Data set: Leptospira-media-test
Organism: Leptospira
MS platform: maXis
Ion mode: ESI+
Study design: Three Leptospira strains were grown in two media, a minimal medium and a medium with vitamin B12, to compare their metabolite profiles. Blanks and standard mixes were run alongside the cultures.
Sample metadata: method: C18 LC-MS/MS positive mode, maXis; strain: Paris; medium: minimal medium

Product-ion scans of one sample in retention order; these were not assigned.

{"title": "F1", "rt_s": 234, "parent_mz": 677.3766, "mz_array": [89.0609, 133.0862, 173.0794, 177.1138, 217.1046, 261.1301, 305.1570, 349.1862, 393.2075, 437.2371, 481.2602, 525.2842, 569.3180, 652.3527, 674.3559, 674.8582, 675.3612, 675.8635], "intensity_array": [19, 38, 5, 9, 6, 8, 10, 14, 12, 17, 15, 7, 5, 8, 100, 79, 25, 11]}

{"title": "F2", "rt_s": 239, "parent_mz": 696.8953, "mz_array": [89.0609, 111.0426, 133.0870, 137.0603, 177.1132, 243.1252, 287.1497, 305.1580, 349.1865, 393.2101, 481.2602, 525.2863], "intensity_array": [52, 11, 100, 9, 33, 13, 16, 17, 14, 9, 9, 10]}

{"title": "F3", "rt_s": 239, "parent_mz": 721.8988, "mz_array": [89.0607, 133.0837, 155.0738, 177.1134, 261.1350, 305.1607, 349.1848, 393.2110, 437.2366, 438.2418, 481.2671, 525.2874, 569.3163, 718.3759, 718.8831, 719.3829, 719.8956, 721.8914], "intensity_array": [12, 13, 3, 5, 4, 5, 9, 6, 8, 4, 7, 10, 7, 26, 27, 11, 4, 100]}

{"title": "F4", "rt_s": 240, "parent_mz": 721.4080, "mz_array": [73.0318, 87.0456, 89.0599, 117.0929, 133.0858, 155.0725, 177.1130, 199.0968, 305.1588, 349.1876, 437.2340, 481.2580, 525.2919, 569.3151, 718.3801, 718.8895, 719.3856, 719.8840], "intensity_array": [10, 15, 41, 9, 100, 11, 43, 11, 12, 10, 14, 33, 13, 9, 61, 39, 24, 14]}

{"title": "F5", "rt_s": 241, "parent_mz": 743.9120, "mz_array": [89.0605, 133.0869, 177.1127, 239.1532, 261.1297, 305.1560, 349.1831, 393.2115, 419.2294, 437.2361, 481.2693, 525.2869, 526.2872, 740.3952, 740.8964, 741.4005, 741.8966, 743.9059], "intensity_array": [12, 17, 8, 4, 6, 4, 10, 6, 5, 15, 6, 11, 9, 30, 30, 16, 9, 100]}

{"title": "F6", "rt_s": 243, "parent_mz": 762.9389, "mz_array": [89.0598, 133.0876, 137.0565, 155.0696, 177.1146, 305.1606, 349.1844, 393.2056, 437.2427, 481.2611, 482.2634, 525.2993, 569.3216, 570.3136], "intensity_array": [56, 100, 23, 23, 37, 21, 21, 17, 26, 30, 15, 28, 22, 14]}

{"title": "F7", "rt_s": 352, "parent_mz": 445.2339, "mz_array": [154.9428, 190.9653, 195.0026, 210.9659, 228.9792, 270.9302, 285.2444, 286.2449, 308.9436, 326.9562, 364.9728, 387.1919, 405.2015, 406.2048, 421.1674, 422.1693, 439.1779, 440.1825], "intensity_array": [8, 9, 14, 9, 13, 8, 56, 13, 26, 11, 12, 10, 100, 9, 32, 12, 35, 10]}

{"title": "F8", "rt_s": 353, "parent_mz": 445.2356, "mz_array": [120.9656, 154.9403, 172.9508, 190.9652, 195.0032, 228.9811, 246.9874, 285.2433, 286.2460, 308.9429, 326.9585, 364.9712, 387.1925, 405.2032, 406.2092, 421.1679, 439.1778, 440.1837], "intensity_array": [7, 6, 6, 9, 13, 9, 6, 56, 7, 22, 6, 11, 11, 100, 9, 33, 26, 8]}

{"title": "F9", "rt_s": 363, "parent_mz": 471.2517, "mz_array": [154.9417, 195.0042, 210.9686, 228.9765, 308.9449, 311.2587, 312.2617, 326.9573, 351.2525, 364.9735, 413.2068, 429.1686, 431.2179, 432.2210, 447.1835, 448.1867, 449.1914, 465.1920], "intensity_array": [5, 11, 7, 8, 7, 51, 9, 5, 5, 6, 14, 10, 78, 11, 100, 26, 6, 11]}

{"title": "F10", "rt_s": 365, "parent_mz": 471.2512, "mz_array": [120.9658, 172.9521, 195.0036, 210.9703, 228.9765, 246.9901, 308.9520, 311.1878, 311.2602, 312.2618, 351.2510, 413.2064, 429.1770, 431.2188, 432.2188, 447.1835, 448.1874, 465.1998], "intensity_array": [12, 5, 17, 6, 7, 5, 8, 6, 70, 8, 7, 17, 5, 100, 10, 85, 12, 10]}

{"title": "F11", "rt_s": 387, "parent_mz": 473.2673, "mz_array": [154.9435, 172.9538, 195.0041, 228.9786, 270.9305, 308.9452, 313.2752, 314.2777, 326.9572, 364.9701, 382.9827, 415.2222, 433.2335, 434.2387, 449.1974, 450.2025, 467.2084, 468.2073], "intensity_array": [6, 6, 12, 10, 6, 17, 53, 11, 8, 12, 6, 10, 100, 10, 38, 9, 30, 5]}

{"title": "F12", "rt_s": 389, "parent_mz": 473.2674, "mz_array": [154.9443, 190.9633, 195.0033, 228.9797, 270.9291, 308.9450, 313.2755, 314.2797, 326.9558, 353.2652, 364.9722, 415.2234, 433.2346, 434.2362, 449.1992, 450.2033, 467.2092, 468.2158], "intensity_array": [6, 7, 13, 9, 6, 24, 69, 10, 9, 6, 17, 9, 100, 16, 37, 11, 22, 6]}

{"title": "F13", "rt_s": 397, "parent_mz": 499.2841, "mz_array": [120.9663, 195.0023, 228.9783, 246.9892, 308.9460, 339.2242, 339.2902, 340.2958, 379.2857, 419.1870, 441.2394, 457.2002, 459.2492, 460.2516, 475.2142, 476.2200, 477.2216, 493.2269], "intensity_array": [4, 9, 6, 5, 7, 4, 46, 10, 6, 6, 9, 10, 100, 12, 98, 29, 4, 10]}

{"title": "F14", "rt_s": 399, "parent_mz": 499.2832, "mz_array": [120.9666, 190.9635, 195.0025, 210.9664, 228.9793, 246.9885, 308.9457, 339.2211, 339.2904, 340.2961, 364.9712, 441.2406, 457.2040, 459.2492, 460.2538, 475.2143, 476.2174, 493.2265], "intensity_array": [6, 4, 9, 5, 7, 4, 8, 7, 45, 12, 5, 14, 9, 90, 12, 100, 26, 8]}

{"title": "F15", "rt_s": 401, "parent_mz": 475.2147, "mz_array": [95.0850, 98.9857, 107.0852, 111.1155, 121.1022, 123.1168, 149.1314, 154.9415, 155.0089, 173.0202, 190.9610, 210.9706, 228.9782, 265.2536, 308.2960, 339.2232, 339.2906, 475.2160], "intensity_array": [3, 3, 3, 4, 7, 2, 2, 3, 4, 3, 3, 2, 3, 3, 26, 4, 100, 12]}

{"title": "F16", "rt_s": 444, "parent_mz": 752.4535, "mz_array": [133.0883, 283.2635, 481.2666, 749.4398, 749.9485, 750.4202, 750.4510, 752.4528], "intensity_array": [11, 34, 6, 18, 9, 5, 7, 100]}

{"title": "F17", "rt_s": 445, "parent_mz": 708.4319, "mz_array": [89.0634, 133.0884, 177.1152, 283.2649, 284.2706, 309.2743, 393.2156, 437.2414, 705.4148, 705.9118, 706.4272, 708.4275], "intensity_array": [6, 5, 4, 47, 6, 3, 3, 5, 11, 10, 4, 100]}

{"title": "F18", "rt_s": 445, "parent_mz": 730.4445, "mz_array": [89.0601, 133.0851, 283.2635, 284.2643, 727.4359, 727.9362, 728.4311, 730.4418], "intensity_array": [4, 6, 31, 7, 16, 10, 7, 100]}

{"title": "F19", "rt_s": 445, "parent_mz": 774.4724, "mz_array": [133.0849, 177.1156, 283.2646, 284.2682, 481.2600, 771.4592, 771.9587, 772.4525, 772.9579, 774.4672], "intensity_array": [11, 6, 42, 8, 4, 10, 13, 4, 5, 100]}

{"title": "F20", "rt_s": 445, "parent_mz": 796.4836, "mz_array": [133.0859, 177.1148, 283.1738, 283.2657, 284.2660, 349.1830, 437.2345, 481.2635, 525.2816, 793.4689, 793.9722, 794.4752, 796.4821], "intensity_array": [7, 5, 3, 34, 9, 3, 3, 3, 3, 16, 8, 3, 100]}

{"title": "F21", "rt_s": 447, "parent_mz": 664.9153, "mz_array": [89.0585, 133.0843, 283.2642, 284.2706, 309.2870, 339.2950, 525.2855, 622.0239, 661.3904, 661.8973, 662.3942], "intensity_array": [8, 11, 100, 10, 12, 9, 9, 23, 32, 29, 14]}

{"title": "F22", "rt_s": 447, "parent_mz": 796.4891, "mz_array": [133.0857, 177.1137, 283.2646, 284.2674, 774.9724, 793.4742, 793.9700, 794.4755, 796.4809], "intensity_array": [9, 9, 50, 8, 3, 15, 10, 7, 100]}

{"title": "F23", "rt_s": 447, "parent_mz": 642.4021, "mz_array": [133.0874, 155.0081, 166.0936, 283.2647, 284.2673, 313.2733, 437.2412, 639.3751, 639.8817, 640.3928], "intensity_array": [21, 10, 9, 100, 12, 10, 16, 21, 18, 11]}

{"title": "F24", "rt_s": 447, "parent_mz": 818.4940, "mz_array": [133.0867, 177.1140, 283.2643, 284.2695, 331.1789, 525.2955, 815.4910, 815.9879, 816.4845, 816.9871, 818.4941], "intensity_array": [6, 7, 37, 9, 3, 4, 12, 11, 3, 7, 100]}

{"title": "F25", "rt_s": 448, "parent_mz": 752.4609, "mz_array": [89.0601, 133.0881, 177.1148, 243.1228, 261.1346, 283.2654, 284.2678, 287.1513, 419.2174, 437.2356, 481.2611, 730.4433, 749.4441, 749.9427, 750.4496, 750.9385, 752.4535], "intensity_array": [5, 10, 3, 2, 3, 61, 14, 4, 2, 3, 4, 2, 20, 10, 7, 3, 100]}

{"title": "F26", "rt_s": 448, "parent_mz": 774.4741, "mz_array": [89.0598, 133.0872, 177.1144, 283.2638, 284.2668, 287.1479, 309.2807, 331.1794, 393.2134, 437.2380, 771.4579, 771.9577, 772.4629, 774.4661], "intensity_array": [7, 10, 4, 46, 7, 4, 2, 2, 2, 3, 14, 15, 8, 100]}

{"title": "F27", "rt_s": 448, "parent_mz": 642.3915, "mz_array": [111.0489, 177.1130, 283.2663, 284.2677, 309.2822, 639.3763, 639.8766, 640.3760, 642.3853], "intensity_array": [5, 6, 44, 13, 9, 19, 6, 6, 100]}

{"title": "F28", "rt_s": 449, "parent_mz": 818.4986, "mz_array": [87.0464, 133.0858, 283.2643, 284.2722, 375.1978, 393.2107, 481.2626, 525.2946, 526.3017, 569.3151, 793.4645, 815.4847, 815.9886, 816.4833, 816.9781, 818.4941], "intensity_array": [3, 13, 51, 12, 3, 4, 5, 4, 4, 4, 3, 15, 9, 5, 4, 100]}

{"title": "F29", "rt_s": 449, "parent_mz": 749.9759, "mz_array": [89.0615, 133.0863, 155.0773, 177.1105, 221.1393, 243.1189, 283.2212, 283.2661, 284.2678, 285.2672, 375.2026, 393.2188, 481.2650, 525.2903], "intensity_array": [15, 30, 6, 6, 5, 4, 6, 100, 26, 8, 5, 6, 6, 5]}

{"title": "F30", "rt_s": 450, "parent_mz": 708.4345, "mz_array": [89.0610, 111.0440, 133.0853, 177.1130, 199.1004, 239.1479, 239.2365, 283.2649, 284.2668, 285.2673, 287.1508, 309.2799, 349.1902, 481.2627, 705.4196, 705.9197, 706.4189, 708.4273], "intensity_array": [3, 2, 6, 3, 2, 2, 2, 36, 11, 2, 2, 2, 2, 2, 12, 12, 6, 100]}

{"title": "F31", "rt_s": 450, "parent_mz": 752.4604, "mz_array": [89.0608, 133.0868, 177.1149, 283.2654, 284.2661, 285.2671, 305.1624, 309.2781, 393.2129, 437.2349, 525.2912, 686.4191, 708.4410, 749.4426, 749.9464, 750.4458, 750.9509, 752.4545], "intensity_array": [3, 6, 3, 49, 12, 2, 2, 2, 2, 2, 2, 2, 1, 15, 16, 8, 4, 100]}

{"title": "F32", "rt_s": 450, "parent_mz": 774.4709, "mz_array": [89.0601, 133.0869, 137.0600, 177.1139, 243.1229, 283.2641, 284.2686, 285.2765, 309.2780, 331.1801, 437.2387, 525.2875, 569.3239, 771.4626, 771.9536, 772.4717, 772.9683, 774.4672], "intensity_array": [8, 12, 2, 6, 2, 50, 10, 3, 3, 2, 4, 2, 2, 13, 12, 7, 4, 100]}

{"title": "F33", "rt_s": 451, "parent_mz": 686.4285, "mz_array": [89.0600, 99.0472, 133.0843, 137.0599, 177.1125, 239.2351, 283.2643, 284.2661, 309.2820, 437.2387, 481.2599, 683.4042, 683.9117, 684.4037, 684.8881], "intensity_array": [4, 4, 12, 3, 5, 4, 100, 15, 8, 5, 5, 35, 17, 13, 3]}

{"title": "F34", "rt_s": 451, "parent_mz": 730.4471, "mz_array": [89.0611, 133.0865, 177.1130, 221.1433, 283.2636, 284.2686, 309.2808, 310.2879, 375.2012, 437.2331, 438.2447, 481.2638, 525.2811, 727.4291, 727.9302, 728.4351, 728.9359, 730.4415], "intensity_array": [5, 4, 2, 1, 50, 13, 2, 2, 2, 2, 1, 3, 2, 15, 10, 7, 2, 100]}

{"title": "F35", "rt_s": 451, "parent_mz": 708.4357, "mz_array": [87.0453, 89.0594, 133.0858, 153.0548, 177.1122, 199.0996, 283.2047, 283.2643, 284.2690, 309.2803, 349.1846, 437.2397, 664.4005, 705.4158, 705.9184, 706.4254, 706.9221, 708.4276], "intensity_array": [2, 3, 7, 1, 5, 1, 2, 47, 9, 3, 2, 2, 1, 13, 8, 4, 2, 100]}

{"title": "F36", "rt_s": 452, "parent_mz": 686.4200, "mz_array": [89.0590, 131.0724, 133.0873, 177.1128, 261.1330, 283.2645, 284.2697, 287.1492, 309.2813, 331.1781, 375.1988, 393.2068, 437.2359, 553.2758, 683.4056, 683.9083, 684.4118, 686.4150], "intensity_array": [4, 2, 10, 5, 2, 49, 11, 4, 5, 2, 2, 2, 2, 2, 18, 13, 5, 100]}

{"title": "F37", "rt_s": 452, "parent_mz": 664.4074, "mz_array": [89.0596, 133.0882, 177.1158, 239.2354, 243.1225, 283.2656, 284.2661, 309.2823, 331.1778, 339.2851, 393.2155, 437.2399, 622.0265, 661.3944, 661.8934, 662.4024, 662.7256, 664.4019], "intensity_array": [5, 13, 4, 3, 5, 58, 11, 6, 4, 5, 3, 3, 5, 22, 19, 6, 4, 100]}

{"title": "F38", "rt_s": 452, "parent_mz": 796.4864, "mz_array": [89.0613, 113.0606, 133.0865, 177.1120, 255.2319, 283.2638, 284.2677, 305.1557, 311.2965, 481.2609, 525.2842, 752.9492, 774.4664, 793.4671, 793.9728, 794.4678, 794.9651, 796.4785], "intensity_array": [4, 2, 11, 4, 5, 56, 9, 3, 2, 3, 2, 2, 3, 16, 14, 4, 4, 100]}

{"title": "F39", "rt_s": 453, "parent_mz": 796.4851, "mz_array": [89.0609, 111.0445, 133.0847, 155.0718, 177.1093, 255.2326, 283.2642, 284.2654, 305.1588, 309.2794, 481.2559, 525.2996, 782.4445, 793.4720, 793.9745, 794.4789, 794.9660, 796.4802], "intensity_array": [3, 3, 9, 2, 4, 3, 54, 11, 3, 3, 2, 3, 2, 18, 16, 7, 3, 100]}

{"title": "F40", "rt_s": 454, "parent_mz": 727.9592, "mz_array": [87.0493, 89.0586, 111.0443, 131.0707, 133.0858, 177.1136, 239.1520, 239.2363, 283.2121, 283.2642, 284.2676, 287.1514, 309.2788, 331.1809, 349.1777, 419.2327, 481.2623, 525.2869], "intensity_array": [3, 4, 3, 2, 17, 7, 3, 4, 4, 100, 18, 3, 6, 3, 2, 3, 4, 3]}

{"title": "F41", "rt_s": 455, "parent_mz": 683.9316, "mz_array": [89.0610, 133.0856, 177.1111, 239.2414, 283.2638, 284.2666, 309.2812, 581.9601, 665.3982], "intensity_array": [12, 22, 5, 4, 100, 17, 7, 4, 5]}

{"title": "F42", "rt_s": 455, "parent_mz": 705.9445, "mz_array": [89.0608, 111.0448, 133.0851, 177.1118, 184.0764, 283.2643, 284.2654, 287.1498, 309.2808, 375.1979, 463.2536, 481.2677, 677.9177, 680.0714, 683.9210, 704.4362], "intensity_array": [5, 3, 10, 5, 5, 100, 17, 4, 6, 2, 3, 4, 3, 3, 3, 3]}

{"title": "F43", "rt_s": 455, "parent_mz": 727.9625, "mz_array": [87.0443, 89.0611, 113.0608, 133.0878, 177.1139, 239.2417, 243.1202, 283.2078, 283.2646, 284.2685, 309.2841, 481.2645, 531.2521, 642.8884, 650.3864, 664.9078, 686.4141, 724.4349], "intensity_array": [5, 10, 6, 14, 10, 3, 4, 3, 100, 18, 5, 6, 4, 3, 3, 3, 4, 4]}

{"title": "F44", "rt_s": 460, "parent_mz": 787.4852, "mz_array": [133.0882, 265.2566, 283.2620, 309.2799, 310.2856, 311.2895, 437.2304, 481.2590, 525.2888, 784.4739, 784.9545, 785.4781, 785.9638, 787.4760], "intensity_array": [9, 4, 6, 51, 14, 9, 5, 4, 5, 8, 8, 9, 5, 100]}

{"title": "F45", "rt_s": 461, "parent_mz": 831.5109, "mz_array": [89.0581, 133.0858, 177.1130, 309.2808, 310.2849, 311.2819, 419.2309, 809.9877, 828.4882, 828.9955, 829.5045, 831.5022], "intensity_array": [5, 14, 5, 62, 17, 3, 4, 5, 10, 9, 6, 100]}

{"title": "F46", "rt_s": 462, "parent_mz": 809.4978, "mz_array": [89.0597, 133.0884, 265.2530, 309.2811, 310.2840, 311.2942, 312.2969, 781.9790, 806.4745, 806.9852, 807.4679, 807.9933, 809.4860], "intensity_array": [5, 15, 4, 38, 7, 12, 4, 3, 8, 8, 6, 3, 100]}

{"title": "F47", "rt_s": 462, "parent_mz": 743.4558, "mz_array": [133.0876, 283.2617, 309.2799, 310.2835, 311.2911, 686.3997, 686.9338, 721.4344, 740.4409, 740.9400, 741.4329, 743.4499], "intensity_array": [13, 10, 50, 15, 13, 6, 6, 6, 9, 11, 8, 100]}

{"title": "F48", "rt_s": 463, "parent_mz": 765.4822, "mz_array": [133.0866, 309.2784, 310.2856, 311.2924, 762.4525, 762.9524, 763.4634, 763.9641], "intensity_array": [23, 100, 36, 35, 46, 25, 15, 12]}

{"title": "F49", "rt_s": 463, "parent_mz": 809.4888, "mz_array": [89.0615, 133.0845, 177.1172, 309.2807, 310.2836, 311.2964, 312.3055, 525.2845, 787.4780, 806.4791, 806.9802, 807.4899, 809.4893], "intensity_array": [5, 8, 10, 65, 10, 14, 5, 6, 5, 16, 14, 5, 100]}

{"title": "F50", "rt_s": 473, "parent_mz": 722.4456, "mz_array": [89.0601, 133.0900, 177.1134, 199.1006, 297.2889, 311.2979, 312.2961, 719.4385, 722.4437], "intensity_array": [5, 7, 7, 5, 6, 53, 15, 18, 100]}

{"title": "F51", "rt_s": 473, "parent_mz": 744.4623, "mz_array": [133.0876, 309.2855, 311.2974, 312.2911, 437.2387, 715.4385, 742.4543, 742.9586, 744.4553], "intensity_array": [6, 5, 32, 6, 5, 12, 6, 5, 100]}

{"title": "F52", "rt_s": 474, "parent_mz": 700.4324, "mz_array": [133.0868, 177.1154, 184.0735, 311.2953, 312.3012, 671.9103, 680.0792, 697.4265, 700.4324], "intensity_array": [9, 5, 9, 51, 4, 6, 4, 11, 100]}

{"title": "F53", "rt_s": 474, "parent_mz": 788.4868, "mz_array": [89.0607, 133.0864, 175.0975, 311.2642, 311.2964, 312.3010, 313.2965, 569.3209, 785.4753, 786.4495, 788.4822], "intensity_array": [6, 13, 6, 7, 45, 8, 6, 5, 8, 5, 100]}

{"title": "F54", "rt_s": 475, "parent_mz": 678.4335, "mz_array": [133.0852, 309.2786, 311.2952, 312.2988, 675.4086], "intensity_array": [16, 14, 100, 26, 15]}

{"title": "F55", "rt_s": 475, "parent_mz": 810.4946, "mz_array": [89.0614, 133.0877, 311.2968, 312.2978, 525.2869, 807.4675, 810.4961], "intensity_array": [8, 12, 26, 7, 4, 5, 100]}

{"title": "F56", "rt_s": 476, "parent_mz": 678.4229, "mz_array": [89.0611, 133.0862, 184.0777, 311.2970, 312.2968, 675.4063, 676.4062, 678.4167], "intensity_array": [8, 16, 7, 49, 12, 8, 5, 100]}

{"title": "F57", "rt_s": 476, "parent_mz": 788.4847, "mz_array": [89.0612, 133.0877, 155.0660, 177.1116, 229.1498, 243.1239, 311.2954, 312.2979, 437.2390, 700.9280, 785.4826, 785.9813, 786.4740, 786.9797, 788.4813], "intensity_array": [5, 9, 4, 4, 3, 4, 37, 6, 4, 4, 6, 10, 6, 3, 100]}

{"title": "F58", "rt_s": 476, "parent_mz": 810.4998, "mz_array": [89.0616, 133.0866, 177.1143, 229.1436, 311.2961, 312.3004, 481.2651, 807.4994, 807.9910, 808.5020, 810.4955], "intensity_array": [5, 11, 5, 3, 33, 6, 3, 4, 4, 5, 100]}

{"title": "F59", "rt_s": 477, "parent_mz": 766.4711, "mz_array": [89.0624, 133.0849, 177.1129, 221.1378, 311.2961, 312.3022, 763.4620, 763.9599, 764.4709, 766.4694], "intensity_array": [4, 4, 2, 2, 26, 6, 5, 7, 3, 100]}

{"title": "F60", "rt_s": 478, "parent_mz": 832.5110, "mz_array": [133.0863, 177.1119, 311.2959, 312.3008, 481.2603, 525.2851, 569.3061, 722.4342, 829.5013, 830.0024, 830.5040, 830.9999, 832.5064], "intensity_array": [6, 4, 34, 8, 3, 2, 3, 2, 6, 8, 4, 3, 100]}

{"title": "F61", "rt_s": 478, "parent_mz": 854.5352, "mz_array": [89.0610, 133.0872, 177.1129, 311.2950, 312.2984, 393.2049, 437.2429, 463.2671, 759.3918, 766.4776, 810.4933, 851.5105, 852.0060, 852.5134, 853.0342, 854.5225], "intensity_array": [5, 15, 6, 44, 12, 3, 4, 3, 3, 3, 3, 10, 7, 6, 3, 100]}

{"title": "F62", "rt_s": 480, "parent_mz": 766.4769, "mz_array": [89.0622, 133.0851, 155.0683, 177.1125, 195.1222, 243.1210, 287.1503, 311.2952, 312.2995, 393.2134, 437.2285, 700.4204, 701.4366, 763.4589, 763.9673, 764.4611, 764.9573, 766.4687], "intensity_array": [2, 10, 2, 5, 2, 2, 2, 38, 11, 2, 1, 2, 2, 10, 6, 3, 2, 100]}

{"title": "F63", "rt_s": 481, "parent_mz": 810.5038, "mz_array": [89.0607, 133.0868, 177.1129, 287.1515, 311.2965, 312.3004, 331.1785, 481.2644, 525.2873, 663.3415, 722.4465, 722.9478, 744.9600, 807.4836, 807.9810, 808.4937, 808.9936, 810.4961], "intensity_array": [3, 12, 4, 2, 41, 9, 2, 2, 1, 2, 2, 1, 1, 6, 3, 4, 2, 100]}

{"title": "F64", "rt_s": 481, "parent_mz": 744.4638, "mz_array": [87.0446, 89.0623, 111.0436, 133.0879, 155.0703, 177.1128, 199.0965, 267.2613, 287.1502, 311.2955, 312.2984, 349.1894, 437.2382, 741.3690, 741.4496, 741.9470, 742.4579, 744.4561], "intensity_array": [1, 4, 2, 7, 1, 4, 2, 1, 2, 41, 9, 2, 2, 2, 6, 6, 2, 100]}

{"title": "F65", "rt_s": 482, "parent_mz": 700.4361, "mz_array": [89.0576, 133.0853, 137.0597, 177.1152, 184.0730, 199.0957, 200.1048, 311.2963, 312.2968, 349.1840, 437.2390, 481.2575, 680.4211, 697.4216, 697.9217, 698.4240, 700.4301], "intensity_array": [3, 7, 1, 2, 1, 1, 1, 35, 8, 1, 3, 2, 2, 6, 4, 3, 100]}

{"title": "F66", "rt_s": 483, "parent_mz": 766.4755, "mz_array": [89.0595, 133.0876, 155.0698, 177.1122, 239.1480, 311.2955, 312.2998, 349.1897, 437.2335, 481.2644, 525.2946, 619.3076, 678.4165, 763.4614, 763.9589, 764.4689, 764.9600, 766.4693], "intensity_array": [4, 6, 1, 2, 1, 45, 10, 2, 1, 1, 1, 2, 1, 7, 5, 3, 1, 100]}

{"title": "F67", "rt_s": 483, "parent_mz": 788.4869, "mz_array": [89.0604, 133.0870, 137.0603, 177.1134, 261.1330, 311.2957, 312.2991, 331.1672, 437.2333, 481.2618, 525.2932, 569.3239, 722.4448, 766.9680, 785.4760, 785.9764, 786.4793, 788.4828], "intensity_array": [2, 7, 1, 3, 1, 48, 8, 2, 1, 2, 2, 2, 1, 1, 5, 7, 3, 100]}

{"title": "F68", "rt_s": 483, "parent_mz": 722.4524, "mz_array": [89.0608, 95.0524, 111.0441, 133.0859, 155.0722, 177.1125, 267.2675, 287.1512, 311.2963, 312.3000, 313.3047, 331.1777, 393.2124, 525.2991, 719.4311, 719.9399, 720.4244, 722.4431], "intensity_array": [4, 1, 3, 8, 1, 2, 1, 2, 47, 9, 1, 1, 1, 2, 8, 6, 2, 100]}

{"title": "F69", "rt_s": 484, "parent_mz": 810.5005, "mz_array": [87.0459, 89.0615, 133.0869, 177.1114, 287.1540, 311.2960, 312.2993, 313.3043, 481.2646, 525.2914, 722.4405, 722.9442, 723.4442, 744.4547, 807.4902, 807.9871, 808.4907, 810.4954], "intensity_array": [1, 3, 8, 3, 2, 45, 8, 2, 2, 2, 1, 1, 2, 2, 6, 6, 3, 100]}

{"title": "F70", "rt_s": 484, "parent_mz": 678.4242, "mz_array": [89.0601, 133.0848, 177.1125, 184.0738, 311.2971, 312.2982, 331.1718, 349.1823, 393.2139, 439.3463, 634.3946, 656.4125, 675.4108, 675.9154, 676.4150, 678.4172], "intensity_array": [7, 8, 4, 2, 53, 12, 2, 2, 2, 2, 2, 2, 7, 4, 3, 100]}

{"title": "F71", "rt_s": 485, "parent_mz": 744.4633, "mz_array": [89.0616, 111.0449, 133.0860, 155.0715, 177.1127, 243.1243, 287.1491, 311.2945, 312.3013, 313.3036, 331.1689, 393.2101, 437.2335, 525.2863, 741.4486, 741.9528, 742.4562, 744.4550], "intensity_array": [3, 1, 8, 2, 3, 1, 1, 49, 8, 1, 1, 1, 2, 1, 5, 6, 4, 100]}

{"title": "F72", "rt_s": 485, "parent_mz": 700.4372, "mz_array": [89.0616, 133.0873, 137.0593, 155.0722, 177.1118, 184.0751, 199.1021, 305.1581, 311.2955, 312.3008, 313.2979, 331.1769, 375.1956, 437.2356, 697.4199, 697.9230, 698.4276, 700.4298], "intensity_array": [3, 7, 1, 2, 2, 1, 1, 1, 40, 10, 2, 1, 1, 2, 5, 4, 2, 100]}

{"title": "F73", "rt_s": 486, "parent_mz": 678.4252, "mz_array": [89.0605, 133.0869, 155.0706, 175.0928, 177.1129, 243.1227, 267.2665, 287.1505, 311.2960, 312.2998, 313.2981, 393.2136, 437.2328, 675.4034, 675.4741, 675.7573, 676.4111, 678.4160], "intensity_array": [3, 9, 2, 2, 2, 2, 1, 2, 52, 11, 2, 2, 3, 7, 1, 2, 4, 100]}

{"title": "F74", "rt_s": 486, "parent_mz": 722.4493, "mz_array": [89.0602, 133.0871, 155.0700, 177.1118, 195.1239, 199.0975, 283.1779, 311.2959, 312.2998, 393.2104, 419.2261, 437.2346, 481.2613, 525.2839, 719.4375, 719.9371, 720.4333, 722.4434], "intensity_array": [4, 5, 2, 3, 1, 1, 1, 44, 9, 1, 1, 2, 2, 1, 7, 5, 2, 100]}
